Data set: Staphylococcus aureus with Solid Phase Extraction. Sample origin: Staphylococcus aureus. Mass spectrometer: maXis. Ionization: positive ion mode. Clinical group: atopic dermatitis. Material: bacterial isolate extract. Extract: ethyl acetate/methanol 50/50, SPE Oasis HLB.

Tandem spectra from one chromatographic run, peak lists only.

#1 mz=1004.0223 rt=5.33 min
strong (>30%): 943.994 944.990 945.027
medium (5-30%): 159.083 286.871 314.145 371.204 440.218 450.152 565.970 679.042 688.361 707.026 922.036 943.916 955.959 964.899 982.058

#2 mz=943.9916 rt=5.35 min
strong (>30%): 943.983
medium (5-30%): 227.089 476.019 482.948 506.977 562.171 569.723 663.127 742.888 754.017 792.956 820.930 840.962 885.800
weak (<5%): 666.967 921.895

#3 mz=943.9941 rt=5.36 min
strong (>30%): 944.002
medium (5-30%): 274.025 276.147 300.172 473.162 473.688 552.021 623.050 670.466
weak (<5%): 353.162 713.462 771.313

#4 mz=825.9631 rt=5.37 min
strong (>30%): 825.974
medium (5-30%): 176.106 235.075 245.117 245.893 246.872 247.886 252.882 264.889 313.130 317.945 319.872 469.922 487.672 525.959 561.941 693.943 742.367

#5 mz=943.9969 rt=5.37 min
strong (>30%): 943.987
medium (5-30%): 200.893 223.140 254.116 394.870 463.063 621.006 669.980 846.841 902.016 906.008 939.976
weak (<5%): 592.845

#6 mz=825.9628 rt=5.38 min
strong (>30%): 825.970
medium (5-30%): 221.068 229.906 236.803 245.897 245.927 247.892 254.926 319.939 328.977 413.078 415.294 453.944 477.222 581.927 581.980 623.250 693.957

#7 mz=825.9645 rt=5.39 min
strong (>30%): 825.969
medium (5-30%): 228.889 235.972 275.902 283.005 337.894 347.942 384.927 562.677 562.941 563.229 571.056 586.968 713.975 763.985 764.904
weak (<5%): 244.872 479.702

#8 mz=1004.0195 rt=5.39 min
strong (>30%): 943.986
medium (5-30%): 247.069 321.790 366.870 465.169 503.024 563.957 580.370 595.847 607.950 658.349 769.945 789.979 798.994 932.872 943.315 944.930 996.478

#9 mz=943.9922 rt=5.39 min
strong (>30%): 943.988
medium (5-30%): 247.153 321.170 377.199 582.812 595.617 602.008 640.844 671.102 732.960 827.941 924.786
weak (<5%): 418.754 430.770 498.857 671.459

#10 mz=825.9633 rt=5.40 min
strong (>30%): 825.965
medium (5-30%): 244.883 248.915 263.911 264.885 281.896 282.866 337.901 339.133 356.899 471.914 472.900 581.011 582.918 682.747 693.971 695.958 769.005

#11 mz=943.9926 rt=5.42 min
strong (>30%): 944.002
medium (5-30%): 357.094 599.471 699.039
weak (<5%): 299.964 361.146 555.271 845.140 900.059 910.576

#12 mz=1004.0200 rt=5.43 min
strong (>30%): 943.995
medium (5-30%): 212.073 398.246 414.091 429.226 528.279 616.324 674.486 943.862 944.976 946.038
weak (<5%): 587.299 677.982 840.275 946.679 964.247

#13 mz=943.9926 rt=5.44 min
strong (>30%): 943.990
medium (5-30%): 372.152 745.182 755.949 821.984
weak (<5%): 503.529 677.008 940.434

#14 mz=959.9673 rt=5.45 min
strong (>30%): 959.964
medium (5-30%): 173.080 215.010 457.286 532.781 566.951 590.294 627.034 657.966 731.092 789.989 957.912 957.980
weak (<5%): 825.932

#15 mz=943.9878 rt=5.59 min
strong (>30%): 943.991
medium (5-30%): 242.140 297.014 315.004 471.261 561.331 580.243 678.955
weak (<5%): 221.077 527.656 540.945 788.020 872.989 889.677 903.900

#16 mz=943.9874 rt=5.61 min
strong (>30%): 943.990
medium (5-30%): 325.198 403.139 677.128 848.015 940.948
weak (<5%): 300.253 408.688 512.116 512.942 753.157 774.709 862.936

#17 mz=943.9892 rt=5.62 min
strong (>30%): 943.994
medium (5-30%): 194.951 299.255 339.977 552.250 661.426 724.094 828.659 903.031 909.823 926.195
weak (<5%): 535.463 675.619 923.838

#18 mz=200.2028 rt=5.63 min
strong (>30%): 159.970 200.204
medium (5-30%): 111.121 149.984 179.003

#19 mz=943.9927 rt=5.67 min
strong (>30%): 943.997
medium (5-30%): 129.102 138.891 175.111 252.149 356.728 394.159 441.880 455.110 591.783 806.993 811.247 880.967
weak (<5%): 793.407 842.973

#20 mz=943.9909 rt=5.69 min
strong (>30%): 943.990
medium (5-30%): 237.096 265.101 361.188 397.026 490.747 628.337 635.046 655.075 768.916 817.236 844.945 880.941 936.264
weak (<5%): 214.950 322.932 928.161

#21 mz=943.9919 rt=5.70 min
strong (>30%): 943.987
medium (5-30%): 269.987 425.015 761.056 895.290 906.023
weak (<5%): 174.075 676.336

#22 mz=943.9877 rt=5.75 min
strong (>30%): 943.995
medium (5-30%): 256.072 279.896 325.046 562.008 593.669 620.112 831.172 861.815 894.022 901.031 905.499 930.077
weak (<5%): 377.803 403.888 729.721

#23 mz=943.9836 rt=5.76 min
strong (>30%): 943.986
medium (5-30%): 382.171 385.899 397.174 431.016 480.499 505.039 835.197 941.021
weak (<5%): 319.073 779.011 855.385 941.442

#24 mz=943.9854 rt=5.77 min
strong (>30%): 943.990
medium (5-30%): 371.159 885.055 915.420 924.865
weak (<5%): 328.884 357.133 498.671 563.174 683.996 848.637 884.975

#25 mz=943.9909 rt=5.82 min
strong (>30%): 943.988
medium (5-30%): 191.071 230.832 325.176 370.863 378.187 413.019 421.317 434.282 559.762 580.121 700.311 760.913 942.103
weak (<5%): 91.104 650.986

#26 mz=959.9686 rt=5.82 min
strong (>30%): 959.963
medium (5-30%): 210.997 229.923 259.927 319.124 339.859 358.036 602.942 677.972 686.743 701.044 768.119 901.976 925.035 930.096 957.974
weak (<5%): 856.757

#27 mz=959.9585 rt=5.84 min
strong (>30%): 248.763 443.910 489.857 825.968 957.990 958.043
medium (5-30%): 713.976 722.841 799.254 824.354 899.889 914.543 956.988

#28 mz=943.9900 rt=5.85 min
strong (>30%): 943.992
weak (<5%): 359.238 600.310 669.780 676.086 731.301 828.953 903.057 916.019 919.180

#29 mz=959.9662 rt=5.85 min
strong (>30%): 959.971
medium (5-30%): 336.929 350.157 467.919 487.002 508.300 530.937 602.920 663.001 714.924 751.099 808.865 890.051 917.227 917.710 957.873 958.001
weak (<5%): 502.315

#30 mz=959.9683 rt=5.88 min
strong (>30%): 959.966
medium (5-30%): 245.003 264.978 294.924 325.161 395.091 424.979 442.498 566.753 581.953 619.172 713.921 805.985 847.175 958.015
weak (<5%): 420.861

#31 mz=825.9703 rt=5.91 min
strong (>30%): 825.974
medium (5-30%): 135.009 245.899 254.915 258.143 317.938 337.914 338.927 357.894 360.900 411.936 447.195 471.917 665.122 693.957 766.962 810.994 822.024

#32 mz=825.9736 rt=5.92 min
strong (>30%): 825.976
medium (5-30%): 225.884 235.981 243.898 244.875 245.870 247.877 264.890 287.974 336.891 357.907 375.908 581.882 583.916 620.187 693.947 697.375 711.969

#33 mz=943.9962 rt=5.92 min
strong (>30%): 943.987
medium (5-30%): 174.984 175.119 245.021 312.950 324.054 369.194 386.854 413.237 861.349
weak (<5%): 445.907

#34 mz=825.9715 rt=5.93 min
strong (>30%): 825.960
medium (5-30%): 242.937 262.900 263.899 265.901 284.893 339.901 355.920 378.906 410.178 479.770 513.300 561.952 693.943 729.265 783.872 823.014 824.037

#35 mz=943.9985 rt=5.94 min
strong (>30%): 944.000
medium (5-30%): 210.839 277.942 299.100 395.193 426.044 734.918 735.046 764.959 860.908
weak (<5%): 257.140 425.088 511.032

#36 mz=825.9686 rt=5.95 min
strong (>30%): 825.964
medium (5-30%): 227.928 262.103 318.382 319.886 329.922 333.211 337.907 453.936 469.947 563.970 655.173
weak (<5%): 331.741 603.973 693.943 694.961 744.127 790.014

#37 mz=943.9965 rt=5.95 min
strong (>30%): 943.994
medium (5-30%): 275.117 379.340 383.225 509.042 545.193 701.763 862.015 862.977
weak (<5%): 857.695 902.979

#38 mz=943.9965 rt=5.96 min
strong (>30%): 943.993
medium (5-30%): 96.023 272.155 442.234 462.251 482.772 620.283
weak (<5%): 401.115 705.865 890.195 927.071 940.585

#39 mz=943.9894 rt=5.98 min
strong (>30%): 943.991
medium (5-30%): 292.677 559.187 559.721 686.957 798.504 905.008 908.980
weak (<5%): 430.853 614.521

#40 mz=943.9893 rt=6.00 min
strong (>30%): 166.912 450.806 509.109 615.770 671.807 674.716 770.353 852.934 869.561 884.981 904.976 918.001

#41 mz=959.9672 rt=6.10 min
strong (>30%): 560.155 958.001 959.971
medium (5-30%): 90.870 321.890 361.123 456.258 498.964 508.800 509.041 686.617 825.986 849.185 924.553

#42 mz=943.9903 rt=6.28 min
strong (>30%): 943.997
medium (5-30%): 404.015 530.061 538.466 542.582 555.263 703.185 906.908 912.388
weak (<5%): 396.971 527.104 616.064

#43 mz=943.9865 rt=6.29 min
strong (>30%): 943.993
medium (5-30%): 151.979 159.093 293.060 325.144 343.003 453.056 530.817 540.744 559.712 580.166 727.060 775.943 886.995
weak (<5%): 364.269 552.890 635.079 701.845

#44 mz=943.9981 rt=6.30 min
strong (>30%): 944.004
medium (5-30%): 193.083 298.814 301.144 447.031 457.086 522.631 552.268 564.723 609.168 643.895 682.811 910.166

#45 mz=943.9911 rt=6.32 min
strong (>30%): 943.994
medium (5-30%): 753.465 788.401 837.916 908.073 941.499
weak (<5%): 97.131

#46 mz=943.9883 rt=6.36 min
strong (>30%): 943.985
medium (5-30%): 327.026 391.190 491.049 527.911 537.078 822.353 919.427 924.998 926.507 926.952 937.566
weak (<5%): 357.160

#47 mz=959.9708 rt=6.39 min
strong (>30%): 959.976
medium (5-30%): 245.895 252.898 261.069 359.164 480.928 670.171 719.442 758.402 800.797 828.981 863.549 900.977 940.966 957.991 958.144 958.208
weak (<5%): 879.995

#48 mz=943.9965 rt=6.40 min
strong (>30%): 943.994
medium (5-30%): 191.922 457.238 675.837
weak (<5%): 755.018

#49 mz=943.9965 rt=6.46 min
strong (>30%): 943.989
medium (5-30%): 186.998 317.221 494.928 693.461 714.660
weak (<5%): 196.775 547.190 933.686

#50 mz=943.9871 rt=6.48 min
strong (>30%): 943.987
medium (5-30%): 299.075 340.795 349.086 588.765 658.949 694.828 903.398
weak (<5%): 785.880

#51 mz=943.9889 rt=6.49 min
strong (>30%): 943.999
medium (5-30%): 240.925 319.229 327.241 758.135 764.220 896.170 914.917 940.491
weak (<5%): 282.344 490.713

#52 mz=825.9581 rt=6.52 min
strong (>30%): 185.950 229.108 244.094 254.934 265.893 268.880 319.939 321.933 337.903 360.154 449.909 483.030 544.785 659.985 693.875 764.098 765.017 787.054

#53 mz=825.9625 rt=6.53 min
strong (>30%): 825.967
medium (5-30%): 245.886 266.885 299.923 330.965 379.160 395.270 431.139 446.177 454.007 467.919 528.295 559.919 581.940 680.113 693.935 694.958 784.865

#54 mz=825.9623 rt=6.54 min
strong (>30%): 825.962
medium (5-30%): 205.981 245.862 245.895 247.902 271.928 294.143 314.852 325.953 326.953 345.188 363.966 398.244 524.129 581.888 581.954 606.993 731.369

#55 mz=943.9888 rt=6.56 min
strong (>30%): 943.985
medium (5-30%): 219.976 334.059 337.211 387.000 553.079 590.954 617.238 798.810 800.665
weak (<5%): 325.204 531.243 644.807 806.959 840.363 942.070

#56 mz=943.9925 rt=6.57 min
strong (>30%): 943.990
medium (5-30%): 243.112 298.776 302.150 322.936 516.662 552.969 637.757 735.746 767.465 829.944 900.978 901.049

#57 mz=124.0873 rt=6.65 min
strong (>30%): 124.085
medium (5-30%): 123.088

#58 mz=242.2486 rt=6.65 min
strong (>30%): 242.247
weak (<5%): 192.583

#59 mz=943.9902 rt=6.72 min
strong (>30%): 943.987
medium (5-30%): 103.110 371.170 433.024 625.209 628.770 717.484
weak (<5%): 355.304 667.379 906.759

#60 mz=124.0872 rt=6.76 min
strong (>30%): 124.086
medium (5-30%): 123.084 124.040 124.329 124.358
